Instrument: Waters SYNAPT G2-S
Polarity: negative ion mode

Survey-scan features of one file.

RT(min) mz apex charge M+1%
3.98 407.134 1.0e3 - -
3.98 293.102 7.9e2 - -
3.98 424.135 7.8e2 - -
3.98 249.114 5.4e2 - -
3.98 517.092 5.1e2 - -
3.98 495.149 3.1e2 - -
4.06 541.263 2.1e3 - -
4.06 549.118 1.9e3 - -
4.06 285.132 1.9e3 - -
4.06 227.128 1.8e3 - -
4.06 482.135 1.6e3 - -
4.06 201.023 1.5e3 - -
4.06 153.092 1.3e3 - -
4.06 193.087 9.8e2 - -
4.06 437.143 9.8e2 - -
4.06 617.105 6.9e2 - -
4.06 261.075 6.8e2 - -
4.06 103.004 5.3e2 - -
4.06 444.158 4.5e2 - -
4.06 543.100 4.5e2 - -
4.06 491.117 3.7e2 - -
4.12 287.149 1.7e3 - -
4.12 441.137 1.4e3 - -
4.12 279.121 4.4e2 - -
4.12 161.926 2.4e2 - -
4.20 197.118 1.7e3 - -
4.20 397.149 1.2e3 - -
4.20 331.078 1.1e3 - -
4.20 322.132 1.1e3 - -
4.20 299.022 9.7e2 - -
4.20 247.097 7.8e2 - -
4.20 163.040 6.1e2 - -
4.20 289.109 4.4e2 - -
4.26 271.027 1.6e3 - -
4.26 539.248 1.5e3 1 39
4.26 491.153 1.1e3 - -
4.26 473.105 9.6e2 - -
4.26 213.113 6.6e2 - -
4.26 243.879 4.4e2 - -
4.26 236.007 3.7e2 - -
4.26 279.086 3.7e2 - -
4.34 411.127 1.7e3 1 25
4.34 248.960 1.2e3 - -
4.34 295.116 1.1e3 - -
4.34 309.133 1.1e3 - -
4.34 433.112 1.0e3 - -
4.34 519.148 8.0e2 - -
4.34 463.122 6.5e2 - -
4.34 356.117 4.6e2 - -
4.34 310.930 4.2e2 - -
4.34 275.093 3.5e2 - -
4.40 235.061 1.4e3 - -
4.40 475.118 1.3e3 - -
4.40 400.132 7.1e2 - -
4.40 479.190 5.6e2 - -
4.40 432.194 4.6e2 - -
4.40 186.930 4.3e2 - -
4.45 175.075 1.9e3 - -
4.45 445.188 1.7e3 - -
4.45 455.189 8.9e2 - -
4.45 467.119 2.7e2 - -
4.53 473.111 2.0e3 - -
4.53 489.139 1.9e3 - -
4.53 339.017 1.5e3 - -
4.53 334.133 9.2e2 - -
4.53 360.147 3.5e2 - -
4.53 277.106 2.6e2 - -
4.59 309.043 1.5e3 - -
4.59 445.077 1.0e3 - -
4.59 475.112 9.4e2 - -
4.59 269.174 7.1e2 - -
4.59 285.134 5.2e2 - -
4.59 335.136 3.7e2 - -
4.67 495.144 1.9e3 - -
4.67 395.096 1.8e3 - -
4.67 361.185 1.7e3 - -
4.67 399.131 9.4e2 - -
4.67 359.077 6.1e2 - -
4.73 365.085 1.5e3 - -
4.73 425.180 1.3e3 - -
4.73 473.195 3.2e2 - -
4.81 389.181 1.3e3 - -
4.81 273.169 1.3e3 - -
4.81 101.941 9.6e2 - -
4.81 201.113 5.4e2 - -
4.81 375.877 4.4e2 - -
4.81 162.893 2.1e2 - -
4.87 481.129 1.8e3 - -
4.87 265.118 9.0e2 - -
4.87 313.037 8.7e2 - -
4.87 405.113 4.1e2 - -
4.87 475.193 2.8e2 - -
4.93 393.237 2.0e3 - -
4.93 229.144 1.3e3 - -
4.93 227.127 8.1e2 - -
4.93 293.102 6.9e2 - -
4.93 384.934 6.4e2 - -
4.93 452.920 5.4e2 - -
4.93 317.880 4.0e2 - -
4.93 371.900 3.9e2 - -
4.93 295.116 3.7e2 - -
4.93 274.884 3.3e2 - -
4.93 249.075 3.2e2 - -
4.93 175.959 2.8e2 - -
5.01 137.097 1.3e3 - -
5.01 387.201 9.0e2 - -
5.01 205.086 5.7e2 - -
5.01 207.931 5.6e2 - -
5.01 365.885 4.8e2 - -
5.01 407.848 2.8e2 - -
5.01 238.932 2.1e2 - -
5.07 185.118 2.0e3 - -
5.07 355.102 1.8e3 - -
5.07 151.923 8.5e2 - -
5.07 371.133 8.4e2 - -
5.07 310.930 5.8e2 - -
5.07 325.154 4.8e2 - -
5.07 475.835 4.0e2 - -
5.07 167.918 4.0e2 - -
5.07 389.167 3.3e2 - -
5.07 271.874 2.8e2 - -
5.07 297.145 2.5e2 - -
5.07 352.853 2.4e2 - -
5.15 183.102 1.6e3 - -
5.15 447.185 1.2e3 - -
5.15 318.134 1.1e3 - -
5.15 225.112 9.4e2 - -
5.15 289.884 9.1e2 - -
5.15 181.123 8.6e2 - -
5.15 378.917 5.4e2 - -
5.15 413.216 4.0e2 - -
5.15 304.912 3.6e2 - -
5.15 467.150 3.1e2 - -
5.15 465.846 2.6e2 - -
5.15 117.936 2.0e2 - -
5.20 477.135 1.4e3 - -
5.20 327.075 1.3e3 - -
5.20 401.079 1.1e3 - -
5.20 180.973 9.5e2 - -
5.20 102.957 2.6e2 - -
5.28 403.159 1.8e3 - -
5.28 415.157 1.4e3 - -
5.28 229.017 9.5e2 - -
5.28 239.091 5.7e2 - -
5.28 397.859 5.5e2 - -
5.28 166.087 4.2e2 - -
5.28 514.889 2.8e2 - -
5.28 178.949 1.9e2 - -
5.34 130.966 1.6e3 - -
5.34 449.107 1.2e3 - -
5.34 321.181 1.0e3 - -
5.34 279.123 3.3e2 - -
5.34 143.935 3.2e2 - -
5.34 177.090 3.0e2 - -
5.34 186.929 3.0e2 - -
5.34 434.208 2.3e2 - -
5.40 341.032 2.0e3 - -
5.40 248.960 2.0e3 - -
5.40 195.913 1.1e3 - -
5.40 242.943 1.0e3 - -
5.40 523.216 8.2e2 - -
5.40 533.160 3.6e2 - -
5.40 149.907 3.2e2 - -
5.40 297.899 2.3e2 - -
5.48 341.157 1.4e3 - -
5.48 316.947 1.4e3 - -
5.48 243.879 8.2e2 - -
5.48 320.152 7.4e2 - -
5.48 387.184 3.7e2 - -
5.48 519.186 3.7e2 - -
5.54 283.049 1.4e3 - -
5.54 137.097 1.3e3 - -
5.54 344.019 1.1e3 - -
5.54 357.053 9.5e2 - -
5.54 146.961 8.8e2 - -
5.54 269.150 7.7e2 - -
5.62 383.133 2.0e3 - -
5.62 475.149 1.9e3 - -
5.62 495.222 1.7e3 - -
5.62 479.119 5.0e2 - -
5.62 194.905 4.4e2 - -
5.62 233.080 3.1e2 - -
5.68 313.108 1.5e3 - -
5.68 407.096 1.3e3 - -
5.68 495.148 1.3e3 - -
5.68 229.089 1.1e3 - -
5.68 397.148 8.9e2 - -
5.68 421.111 4.9e2 - -
5.76 437.143 1.8e3 - -
5.76 349.200 1.5e3 - -
5.76 419.185 7.2e2 - -
5.76 114.934 3.3e2 - -
5.81 353.086 1.9e3 - -
5.81 375.165 1.4e3 - -
5.81 407.129 1.2e3 - -
5.81 391.159 1.1e3 - -
5.81 545.116 1.1e3 - -
5.81 453.097 6.6e2 - -
5.81 327.052 3.1e2 - -
5.87 449.236 1.0e3 - -
5.87 447.127 9.8e2 - -
5.87 349.149 8.9e2 - -
5.87 495.182 3.5e2 - -
5.95 407.190 2.0e3 - -
5.95 287.149 1.9e3 - -
5.95 413.143 1.6e3 - -
5.95 235.043 1.2e3 - -
5.95 469.169 1.1e3 - -
5.95 491.153 9.0e2 - -
6.01 369.064 1.8e3 - -
6.01 281.103 1.3e3 - -
6.01 293.137 9.2e2 - -
6.01 461.203 8.1e2 - -
6.01 591.241 7.3e2 - -
6.01 421.150 5.2e2 - -
6.01 519.149 4.7e2 - -
6.09 425.143 1.9e3 - -
6.09 507.145 1.6e3 - -
6.09 476.158 1.5e3 - -
6.09 379.103 1.4e3 - -
6.09 284.150 1.3e3 - -
6.09 479.152 1.0e3 - -
6.09 139.113 9.6e2 - -
6.09 348.147 9.1e2 - -
6.09 471.183 7.8e2 - -
6.09 249.111 7.8e2 - -
6.09 438.150 4.7e2 - -
6.15 395.133 1.6e3 - -
6.15 245.080 1.5e3 - -
6.15 409.149 1.4e3 - -
6.15 359.133 1.0e3 - -
6.15 412.168 1.0e3 - -
6.15 433.152 9.0e2 - -
6.15 521.162 6.8e2 - -
6.15 489.138 5.4e2 - -
6.15 402.184 4.9e2 - -
6.23 293.150 1.7e3 - -
6.23 449.146 1.1e3 - -
6.23 211.097 1.0e3 - -
6.23 546.193 5.2e2 - -
6.29 445.206 1.9e3 - -
6.29 535.311 1.4e3 - -
6.29 289.106 1.3e3 - -
6.29 475.217 1.3e3 - -
6.29 285.170 1.2e3 - -
6.29 473.201 1.1e3 - -
6.29 453.137 1.1e3 - -
6.29 199.133 1.1e3 - -
6.29 251.127 9.7e2 - -
6.29 487.217 9.3e2 - -
6.29 344.152 8.2e2 - -
6.29 459.185 5.5e2 - -
6.29 547.272 5.2e2 - -
6.35 281.138 2.0e3 - -
6.35 341.157 1.7e3 - -
6.35 521.236 1.2e3 - -
6.35 247.072 1.2e3 - -
6.35 297.170 1.0e3 - -
6.35 493.207 9.0e2 - -
6.35 499.179 8.7e2 - -
6.35 331.118 7.3e2 - -
6.35 543.240 7.1e2 - -
6.44 579.241 1.9e3 - -
6.44 279.122 1.8e3 - -
6.44 531.278 1.6e3 - -
6.44 523.215 1.5e3 - -
6.44 359.170 1.4e3 - -
6.44 346.169 1.3e3 - -
6.44 533.295 1.3e3 - -
6.44 295.154 1.3e3 - -
6.44 183.103 7.7e2 - -
6.44 415.233 7.2e2 - -
6.44 467.156 5.9e2 - -
6.50 255.159 1.7e3 - -
6.50 417.175 1.5e3 - -
6.50 747.378 1.3e3 - -
6.50 291.122 1.2e3 - -
6.50 365.124 1.0e3 - -
6.50 477.177 9.2e2 - -
6.58 473.237 1.7e3 - -
6.58 301.165 1.6e3 - -
6.58 350.163 1.5e3 - -
6.58 627.336 1.4e3 - -
6.58 399.125 1.3e3 - -
6.58 387.238 1.3e3 - -
6.58 475.252 1.2e3 - -
6.58 465.137 9.2e2 - -
6.58 501.231 8.5e2 - -
6.58 448.199 7.5e2 - -
6.58 371.242 6.7e2 - -
6.58 323.146 6.3e2 - -
6.64 581.295 1.8e3 - -
6.64 626.355 1.4e3 - -
6.64 231.051 1.4e3 - -
6.64 461.182 1.1e3 - -
6.64 315.086 8.5e2 - -
6.64 545.259 8.4e2 - -
6.64 399.201 7.8e2 - -
6.64 481.165 7.5e2 - -
6.64 453.248 7.4e2 - -
6.64 485.273 6.1e2 - -
6.72 315.180 1.7e3 - -
6.72 483.185 1.6e3 - -
6.72 465.210 1.1e3 - -
6.72 131.035 8.1e2 - -
6.72 376.178 7.7e2 - -
6.72 405.263 7.5e2 - -
6.72 283.155 6.0e2 - -
6.78 349.200 1.9e3 - -
6.78 391.233 1.8e3 - -
6.78 455.226 1.8e3 - -
6.78 211.133 1.7e3 - -
6.78 496.156 1.7e3 - -
6.78 519.316 1.4e3 - -
6.78 257.175 1.0e3 - -
6.78 373.257 9.2e2 - -
6.78 441.247 7.4e2 - -
6.78 453.209 6.5e2 - -
6.78 501.268 6.5e2 - -
6.78 321.169 6.4e2 - -
6.84 612.345 1.8e3 - -
6.84 497.273 1.4e3 - -
6.84 275.092 1.1e3 - -
6.84 465.176 1.1e3 - -
6.84 499.251 9.9e2 - -
6.84 427.233 9.7e2 - -
6.84 451.194 7.1e2 - -
6.84 347.151 6.1e2 - -
6.84 343.214 5.8e2 - -
6.92 515.283 1.9e3 - -
6.92 239.129 1.6e3 - -
6.92 641.350 1.5e3 - -
6.92 513.228 1.1e3 - -
6.92 432.232 1.1e3 - -
6.92 339.180 6.4e2 - -
6.92 275.167 5.6e2 - -
6.92 313.202 5.4e2 - -
6.98 517.299 1.2e3 - -
6.98 325.202 1.1e3 - -
6.98 273.111 9.2e2 - -
6.98 341.196 6.7e2 - -
6.98 335.184 5.9e2 - -
7.06 495.258 1.6e3 - -
7.06 483.221 1.3e3 - -
7.06 493.280 1.1e3 - -
7.06 114.028 6.9e2 - -
7.06 365.194 5.7e2 - -
7.06 479.264 4.1e2 - -
7.06 443.264 3.8e2 - -
7.12 433.242 1.3e3 - -
7.12 263.125 7.9e2 - -
7.12 275.127 6.7e2 - -
7.12 327.217 5.6e2 - -
7.20 377.160 2.0e3 - -
7.20 485.236 1.6e3 - -
7.20 539.283 1.5e3 - -
7.20 584.231 1.2e3 - -
7.20 369.227 1.1e3 - -
7.20 501.302 7.6e2 - -
7.20 464.279 5.6e2 - -
7.26 288.618 1.6e3 - -
7.26 353.232 1.6e3 - -
7.26 553.259 1.4e3 - -
7.26 277.142 9.2e2 - -
7.26 457.244 7.0e2 - -
7.26 212.002 3.3e2 - -
7.32 467.225 1.2e3 - -
7.32 447.258 7.7e2 - -
7.32 481.279 5.9e2 - -
7.32 469.243 5.8e2 - -
7.32 307.153 3.3e2 - -
7.40 445.244 1.7e3 - -
7.40 395.170 1.4e3 - -
7.40 427.158 1.2e3 - -
7.40 267.160 6.2e2 - -
7.40 471.112 6.0e2 - -
7.40 146.938 5.6e2 - -
7.40 197.154 4.9e2 - -
7.40 503.318 4.7e2 - -
7.40 237.149 4.4e2 - -
7.40 337.204 4.0e2 - -
7.40 242.943 3.8e2 - -
7.40 390.997 3.6e2 - -
7.40 378.918 2.4e2 - -
7.46 471.260 1.4e3 - -
7.46 351.216 1.3e3 - -
7.46 383.206 1.2e3 - -
7.46 379.212 9.5e2 - -
7.46 415.230 9.2e2 - -
7.46 323.168 8.9e2 - -
7.46 351.163 7.1e2 - -
7.46 461.275 6.1e2 - -
7.46 209.155 4.9e2 - -
7.46 184.915 3.7e2 - -
7.46 281.177 3.5e2 - -
7.54 183.012 1.4e3 - -
7.54 463.193 1.2e3 - -
7.54 239.085 8.1e2 - -
7.54 593.363 7.2e2 - -
7.54 377.232 7.0e2 - -
